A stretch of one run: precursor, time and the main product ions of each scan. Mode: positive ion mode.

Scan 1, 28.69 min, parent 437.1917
{"msms": [[137.0553, 76.6], [163.9974, 90.6], [184.0693, 81.3], [192.9933, 79.7], [211.1185, 84.4], [256.9420, 95.3], [293.1810, 78.1], [300.9004, 76.6], [313.6849, 73.4], [342.8559, 79.7], [349.2828, 76.6], [367.6884, 100.0], [368.1501, 89.0], [373.1380, 85.9], [378.8654, 75.0], [387.7720, 89.0], [396.1451, 98.4], [397.7126, 73.4], [400.9478, 95.3], [416.1574, 76.6], [417.1151, 78.1], [434.3279, 85.9]]}

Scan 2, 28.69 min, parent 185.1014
{"msms": [[88.9552, 23.7], [97.9609, 28.0], [110.9690, 23.2], [115.9717, 33.2], [120.9429, 18.5], [124.9700, 30.3], [126.9637, 17.1], [133.9802, 100.0], [134.9769, 19.0], [137.0273, 18.0], [137.9719, 24.2], [140.0284, 23.7], [141.9555, 23.2], [142.9846, 74.4], [143.9602, 19.0], [143.9879, 29.9], [152.9572, 26.5], [154.9512, 22.8], [156.0077, 17.5], [163.9614, 25.1], [167.0887, 26.5], [172.9678, 26.1]]}

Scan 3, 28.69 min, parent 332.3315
{"msms": [[137.0064, 32.2], [149.8248, 38.4], [177.1599, 30.1], [190.1304, 39.7], [229.0558, 31.5], [229.1853, 39.0], [241.2764, 28.8], [250.1301, 38.4], [271.0631, 44.5], [271.1457, 34.3], [276.9066, 28.8], [280.1529, 38.4], [281.1325, 37.7], [281.2092, 38.4], [281.8900, 28.8], [282.9128, 43.1], [284.8799, 32.2], [288.7941, 34.9], [290.8935, 64.4], [312.9385, 32.2], [319.9153, 32.9], [332.3353, 100.0]]}

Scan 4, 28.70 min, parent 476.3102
{"msms": [[127.0464, 31.3], [154.9413, 28.1], [176.1211, 34.1], [201.0134, 26.5], [238.9619, 26.0], [243.0593, 26.0], [252.2106, 33.0], [278.9957, 27.0], [305.0966, 27.0], [311.0627, 26.0], [360.8822, 31.3], [375.0283, 30.3], [392.1830, 29.2], [405.0605, 36.8], [406.2181, 34.6], [410.3495, 29.2], [417.2362, 86.5], [418.2477, 26.0], [433.8350, 27.6], [446.8464, 28.6], [474.2812, 28.6], [476.3114, 100.0]]}

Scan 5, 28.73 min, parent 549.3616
{"msms": [[104.1179, 8.0], [147.1147, 7.3], [158.9930, 11.7], [191.1136, 7.3], [201.1148, 7.3], [209.0325, 7.7], [210.2449, 8.5], [212.9152, 9.0], [224.0059, 6.9], [260.0439, 7.6], [348.1203, 7.3], [359.1838, 8.2], [361.8878, 7.4], [425.6916, 7.6], [435.9709, 9.2], [449.2433, 8.3], [460.1726, 8.9], [478.0232, 8.2], [491.7487, 7.4], [533.3234, 7.0], [546.3456, 12.7], [549.3599, 100.0]]}

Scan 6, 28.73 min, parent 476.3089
{"msms": [[93.0687, 28.1], [104.1051, 56.7], [106.1142, 30.5], [156.0624, 30.5], [170.0584, 38.4], [171.9466, 28.1], [182.9915, 34.8], [228.0426, 31.7], [241.8638, 32.3], [317.0935, 29.9], [359.1725, 28.1], [370.8761, 54.9], [392.0827, 34.8], [407.3292, 33.5], [409.1979, 32.9], [412.0393, 28.1], [417.2372, 46.3], [418.2368, 42.7], [443.7672, 39.0], [468.2331, 28.1], [473.8034, 38.4], [476.3101, 100.0]]}

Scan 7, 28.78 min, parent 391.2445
{"msms": [[128.0076, 15.3], [144.0843, 17.0], [179.1829, 14.1], [195.0684, 14.7], [234.9968, 22.8], [258.8904, 14.4], [263.1094, 16.1], [283.1269, 14.7], [287.1167, 13.3], [291.0236, 14.1], [328.8888, 17.0], [332.1503, 13.8], [345.1689, 14.4], [346.0674, 15.8], [346.1007, 14.7], [350.8643, 16.4], [351.1885, 14.4], [367.1894, 16.4], [369.0244, 14.7], [371.0024, 13.8], [387.1994, 19.6], [391.2474, 100.0]]}

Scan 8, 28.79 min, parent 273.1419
{"msms": [[157.0628, 30.2], [173.0489, 31.7], [174.0997, 20.3], [176.9349, 21.8], [180.9443, 23.3], [184.0962, 23.8], [189.0800, 21.3], [210.9347, 27.2], [213.9147, 32.2], [215.1411, 21.3], [216.1431, 100.0], [216.9155, 33.2], [216.9465, 25.2], [229.9839, 20.8], [234.0434, 21.8], [234.9506, 57.4], [238.9064, 24.3], [244.2140, 21.8], [248.1241, 25.7], [251.1503, 31.2], [269.9165, 25.7], [273.1442, 46.0]]}

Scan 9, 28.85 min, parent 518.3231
{"msms": [[56.0209, 27.3], [104.1004, 22.4], [124.9972, 24.4], [184.0732, 63.9], [186.0796, 27.8], [278.0595, 23.9], [291.2057, 24.9], [320.9407, 23.4], [383.8497, 27.8], [389.2735, 37.1], [397.6808, 23.9], [411.0668, 25.9], [432.0139, 28.8], [442.8416, 27.8], [453.4433, 27.8], [471.0864, 24.9], [497.1087, 22.9], [498.5046, 77.5], [502.5736, 22.9], [507.9877, 22.9], [513.2506, 23.9], [518.3212, 100.0]]}

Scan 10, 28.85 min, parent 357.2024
{"msms": [[119.0171, 53.1], [130.9998, 50.0], [158.9967, 51.0], [200.1597, 50.0], [204.0873, 57.1], [221.1602, 55.1], [228.7609, 51.0], [231.9365, 51.0], [264.9191, 57.1], [276.9321, 49.0], [277.9335, 51.0], [290.9037, 57.1], [293.0447, 74.5], [293.6886, 52.1], [313.1532, 51.0], [314.9966, 53.1], [318.1888, 55.1], [321.8357, 60.2], [351.1736, 49.0], [355.3305, 58.2], [355.6830, 60.2], [357.2023, 100.0]]}

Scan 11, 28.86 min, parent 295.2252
{"msms": [[90.9491, 24.9], [101.0959, 28.4], [127.1023, 23.9], [133.0979, 28.9], [145.1007, 24.4], [151.1077, 24.9], [160.0455, 33.0], [173.0149, 24.4], [214.9164, 30.0], [217.1527, 24.9], [243.1553, 25.9], [250.9394, 24.9], [252.9185, 26.4], [259.8963, 24.4], [262.9062, 35.5], [266.0728, 26.9], [269.9149, 25.4], [277.2145, 100.0], [278.2232, 25.9], [278.9059, 26.9], [293.2083, 23.9], [295.2264, 34.5]]}

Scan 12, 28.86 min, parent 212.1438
{"msms": [[106.9641, 43.2], [133.0566, 49.1], [133.9797, 93.2], [142.9847, 44.9], [143.0333, 43.2], [145.0025, 41.5], [147.0768, 44.9], [148.0722, 42.4], [150.9598, 51.7], [163.9606, 44.1], [171.0532, 47.5], [175.9548, 44.9], [176.9588, 49.1], [184.9624, 71.2], [188.0164, 55.1], [188.1255, 53.4], [191.9446, 46.6], [194.9129, 59.3], [200.0922, 46.6], [200.9484, 100.0], [202.9552, 47.5], [209.9475, 49.1]]}

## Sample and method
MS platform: maXis
Study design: Mass spectrometry of mouse samples from a maternal immune stimulation model of autism. Samples cover feces, intestine, cecum, brain and serum, plus plant feed and control runs.
Dose: 10 mg per 100 uL
Material: plant feed
Run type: medium control
Data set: Autism MIA mouse model 20140808
